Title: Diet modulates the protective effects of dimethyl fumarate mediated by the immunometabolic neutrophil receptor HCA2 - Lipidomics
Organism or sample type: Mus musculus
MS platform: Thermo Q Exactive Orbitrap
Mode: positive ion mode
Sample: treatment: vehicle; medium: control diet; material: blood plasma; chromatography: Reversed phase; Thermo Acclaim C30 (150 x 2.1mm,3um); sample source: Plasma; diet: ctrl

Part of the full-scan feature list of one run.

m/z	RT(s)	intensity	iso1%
1096.0468	350	2.3e5	177
606.4492	352	3.5e6	32
673.5281	352	7.2e5	44
628.4311	352	6.7e5	34
888.5839	352	4.2e5	61
822.0419	352	4.0e5	118
773.5524	352	3.1e5	-
971.9699	352	2.8e5	-
1139.0653	352	2.6e5	-
1090.7136	352	2.5e5	-
878.0816	352	2.4e5	97
913.2687	352	2.2e5	-
844.3060	355	6.4e5	66
866.3190	355	5.5e5	-
802.5955	355	5.3e5	46
834.0548	355	5.2e5	62
877.5767	355	5.1e5	46
833.0484	355	4.4e5	-
834.3076	355	3.9e5	-
888.8351	355	3.4e5	-
870.5709	355	3.0e5	52
826.5428	355	2.9e5	55
1141.0777	355	2.3e5	-
859.5633	355	2.2e5	-
844.5569	357	7.1e5	56
855.3127	357	5.4e5	71
597.4123	357	2.2e5	-
580.4334	359	1.0e7	35
602.4153	359	1.7e6	31
856.0680	359	3.0e5	-
1140.7433	359	2.5e5	-
927.9437	359	2.5e5	-
833.5509	361	7.5e5	43
811.2870	361	7.5e5	57
800.2804	361	7.5e5	53
822.2932	361	7.2e5	72
833.2995	361	6.6e5	68
789.2737	361	6.6e5	67
778.5174	361	5.7e5	27
811.0353	361	4.5e5	146
1046.0187	361	3.9e5	174
823.0481	361	3.7e5	-
756.2545	361	3.4e5	-
778.0160	361	3.2e5	-
1110.7223	361	2.7e5	51
1111.0576	361	2.7e5	-
1075.3694	361	2.6e5	138
1008.3315	361	2.6e5	-
1140.0721	361	2.4e5	-
1016.6684	362	6.5e5	92
1031.3436	362	5.3e5	170
800.0291	362	4.4e5	153
767.2610	362	4.1e5	61
789.0223	362	3.6e5	-
1060.6948	362	3.4e5	166
822.5649	365	8.5e5	63
1001.9931	365	7.2e5	-
789.5250	365	5.8e5	57
778.2672	365	5.3e5	60
632.4652	365	4.2e5	35
767.0094	366	2.8e5	142
1231.7627	366	2.6e5	-
790.2812	366	2.6e5	55
1226.8081	366	2.5e5	81
1022.6701	366	2.3e5	94
1052.0216	366	2.2e5	-
1007.9961	366	2.2e5	58
1017.0036	367	9.9e5	96
665.4964	367	5.9e5	36
779.0220	367	2.3e5	-
475.2973	367	2.3e5	-
1018.0092	369	5.2e5	93
780.5539	369	5.1e5	46
756.0029	369	2.3e5	131
1002.3282	372	1.1e6	92
987.3181	372	7.2e5	166
1003.3345	374	5.5e5	103
776.5802	375	7.4e5	44
625.3692	375	3.2e5	39
972.6429	377	7.8e5	155
957.9677	377	7.3e5	166
606.4766	377	3.9e5	37
661.5284	377	3.2e5	40
949.6331	377	2.4e5	44
852.5547	378	1.1e6	57
774.5654	378	8.8e5	46
988.6592	378	5.7e5	101
745.2478	380	2.3e5	-
943.2928	382	7.2e5	156
585.4130	382	6.8e5	42
725.5601	382	5.1e5	46
928.6174	383	6.6e5	141
913.9418	385	4.9e5	151
1138.7580	385	4.7e5	77
944.6334	385	4.7e5	88
686.1830	385	4.3e5	63
1159.6863	385	4.0e5	75
1143.7119	385	3.1e5	83
597.4130	385	2.7e5	-
1358.7826	385	2.2e5	89
691.5395	387	6.4e5	38
752.5238	387	4.2e5	48
640.4559	387	2.6e5	37
856.5140	389	3.1e5	49
626.2165	389	2.6e5	56
576.4664	391	3.6e5	37
620.4304	391	2.5e5	32
884.5904	392	3.5e5	126
899.2662	394	3.9e5	166
828.5552	396	4.4e6	51
592.4709	396	6.2e5	37
850.5374	396	5.6e5	55
870.2497	396	3.3e5	-
594.4499	399	2.3e6	35
616.4321	399	4.5e5	30
447.3447	399	4.5e5	28
915.6200	399	3.0e5	20
717.5552	400	1.7e6	43
739.5372	400	5.0e5	33
567.4387	400	2.6e5	39
566.4547	403	1.5e6	33
620.4921	403	3.2e5	-
900.2706	403	3.1e5	-
869.9151	403	2.5e5	72
588.4365	403	2.2e5	28
469.3289	405	4.5e5	35
1261.7636	405	4.2e5	66
1283.7455	405	2.5e5	55
878.5702	406	5.0e6	57
728.5232	406	7.0e5	48
900.5530	406	6.7e5	54
801.5868	406	4.0e5	-
885.2602	406	3.6e5	80
693.5279	406	3.1e5	-
816.5519	406	2.3e5	-
832.5126	408	4.0e5	64
599.4281	411	1.3e6	40
802.5950	411	5.5e5	46
807.2214	411	2.4e5	-
817.6422	412	4.1e5	44
806.8858	412	4.0e5	-
469.3647	414	3.2e5	26
675.5433	416	9.6e6	39
697.5253	416	3.2e6	44
772.5489	416	1.1e6	47
512.4670	416	4.5e5	37
765.5128	416	3.2e5	-
800.5195	418	2.2e6	52
868.5077	418	4.5e5	59
623.5030	418	3.9e5	-
820.5842	418	3.7e5	48
794.5306	418	3.2e5	-
901.4852	418	3.2e5	46
808.5874	418	3.0e5	-
597.4869	420	6.7e5	36
791.8759	420	4.9e5	101
788.5469	420	4.7e5	47
810.5271	420	4.5e5	62
783.5910	420	4.2e5	-
480.2769	420	3.0e5	-
979.6728	420	2.9e5	94
840.8968	420	2.5e5	-
870.5217	421	1.8e6	53
1215.7662	421	1.8e6	75
1231.7403	421	9.0e5	89
678.5064	421	6.3e5	52
938.5104	421	4.5e5	-
777.8703	421	3.3e5	96
860.4951	421	2.3e5	-
826.5920	421	2.2e5	-
1372.7931	424	8.2e6	81
1394.7749	424	4.8e6	74
1210.8114	424	2.6e6	92
608.4638	424	2.3e6	37
1416.7547	424	8.7e5	91
630.4455	424	6.5e5	-
818.5066	424	5.2e5	41
719.8737	424	4.7e5	78
1484.7417	424	4.5e5	-
521.3802	424	3.6e5	-
748.5472	424	3.4e5	-
881.5136	424	2.7e5	52
624.5063	424	2.5e5	-
705.5521	426	4.5e6	38
1389.8200	426	3.2e6	73
944.5376	426	1.6e6	64
599.5024	426	8.8e5	42
842.5083	426	7.7e5	52
892.5231	426	7.1e5	45
800.5771	426	6.6e5	-
762.5282	426	5.8e5	107
1606.0787	426	5.1e5	63
1680.0950	426	4.5e5	97
777.2001	426	4.5e5	72
1658.1145	426	4.4e5	79
797.5544	426	4.0e5	-
1226.8049	426	3.7e5	53
957.6591	426	3.6e5	84
1656.0907	426	3.0e5	-
1012.5249	426	2.7e5	47
